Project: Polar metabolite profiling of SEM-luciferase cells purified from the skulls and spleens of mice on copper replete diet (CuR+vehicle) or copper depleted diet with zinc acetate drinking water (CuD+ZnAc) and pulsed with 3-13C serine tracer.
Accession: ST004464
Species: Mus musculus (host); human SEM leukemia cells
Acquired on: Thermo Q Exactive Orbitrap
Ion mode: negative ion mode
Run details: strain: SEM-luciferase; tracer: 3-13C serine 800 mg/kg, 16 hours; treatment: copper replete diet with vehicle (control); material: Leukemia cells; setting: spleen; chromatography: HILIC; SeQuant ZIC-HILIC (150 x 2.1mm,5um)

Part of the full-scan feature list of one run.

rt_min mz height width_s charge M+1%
7.79 230.998 8.6e5 14 - -
7.79 395.065 7.1e5 14 - -
7.79 232.055 6.9e5 11 - -
7.79 213.018 6.2e5 24 - -
7.79 72.009 5.5e5 11 - -
7.79 189.041 5.4e5 19 - -
7.79 118.999 5.3e5 27 - -
7.81 189.004 1.7e6 26 - -
7.81 368.090 1.7e6 10 - -
7.81 294.077 1.4e6 18 - -
7.81 185.004 1.3e6 30 - -
7.81 391.090 1.1e6 14 - -
7.81 607.136 9.8e5 7 - -
7.81 336.063 8.4e5 8 - -
7.81 169.008 8.4e5 7 - -
7.81 382.966 5.5e5 18 - -
7.81 136.863 5.4e5 16 - -
7.82 309.064 4.4e6 14 1 15
7.82 183.007 3.5e6 46 - -
7.82 357.069 2.8e6 11 - -
7.82 165.033 2.0e6 10 - -
7.82 72.993 1.9e6 35 - -
7.82 174.964 1.7e6 8 - -
7.82 275.042 1.4e6 22 - -
7.82 165.036 1.3e6 9 - -
7.82 308.068 1.2e6 13 - -
7.82 409.100 1.2e6 24 - -
7.82 665.124 1.1e6 11 - -
7.82 350.032 1.0e6 15 - -
7.82 233.067 8.8e5 24 - -
7.82 179.020 6.9e5 21 - -
7.82 468.105 5.3e5 16 - -
7.82 164.984 5.0e5 7 - -
7.82 387.080 4.6e5 8 - -
7.82 229.036 4.3e5 21 - -
7.82 152.036 3.6e5 13 - -
7.84 139.985 4.1e6 24 - -
7.84 337.059 2.5e6 15 - -
7.84 165.048 1.9e6 7 - -
7.84 152.996 1.6e6 39 - -
7.84 402.119 1.3e6 9 - -
7.84 125.025 1.1e6 24 - -
7.84 175.043 1.1e6 13 - -
7.84 352.030 8.9e5 15 - -
7.84 845.284 8.3e5 3 - -
7.84 296.075 8.2e5 19 - -
7.84 263.042 7.2e5 23 - -
7.84 725.211 6.2e5 8 - -
7.84 153.020 5.0e5 18 - -
7.84 291.073 4.9e5 16 - -
7.86 563.951 2.0e6 18 1 36
7.86 264.059 1.0e6 17 - -
7.86 383.065 8.7e5 13 - -
7.86 100.012 5.3e5 11 - -
7.86 521.162 4.3e5 6 - -
7.86 231.099 3.5e5 9 - -
7.86 141.981 3.5e5 10 - -
7.88 125.018 1.6e6 19 - -
7.88 513.096 1.1e6 10 - -
7.88 199.805 9.4e5 11 - -
7.88 422.041 6.7e5 5 - -
7.88 213.006 6.5e5 14 - -
7.88 228.082 6.4e5 24 - -
7.88 78.959 5.5e5 17 - -
7.88 122.025 4.5e5 19 - -
7.88 466.135 3.7e5 8 - -
7.88 84.009 3.3e5 11 - -
7.90 402.015 3.5e6 10 - -
7.90 664.121 3.5e6 16 - -
7.90 448.125 1.9e6 10 1 21
7.90 223.000 8.1e5 7 - -
7.90 431.121 7.8e5 8 - -
7.90 764.213 7.5e5 8 - -
7.90 308.982 6.7e5 26 - -
7.90 331.556 5.3e5 11 - -
7.90 920.259 5.0e5 5 - -
7.90 345.144 4.8e5 8 - -
7.90 484.101 4.8e5 8 - -
7.90 137.035 3.3e5 11 - -
7.92 291.970 3.8e6 10 1 14
7.92 334.077 2.7e6 27 - -
7.92 138.015 2.2e6 10 - -
7.92 137.007 1.8e6 11 - -
7.92 430.010 1.6e6 9 - -
7.92 448.021 1.3e6 13 - -
7.92 512.993 7.6e5 8 - -
7.92 226.049 6.6e5 11 - -
7.92 316.118 6.5e5 10 - -
7.92 313.062 6.0e5 15 - -
7.92 254.079 5.8e5 22 - -
7.92 281.471 5.4e5 9 - -
7.92 167.005 5.3e5 8 - -
7.92 174.046 3.5e5 7 - -
7.92 379.090 3.3e5 13 - -
7.92 275.093 2.3e5 5 - -
7.94 353.055 3.7e6 15 1 18
7.94 432.026 3.7e6 14 - -
7.94 232.984 1.6e6 15 - -
7.94 607.940 5.1e5 15 - -
7.94 193.036 4.3e5 10 - -
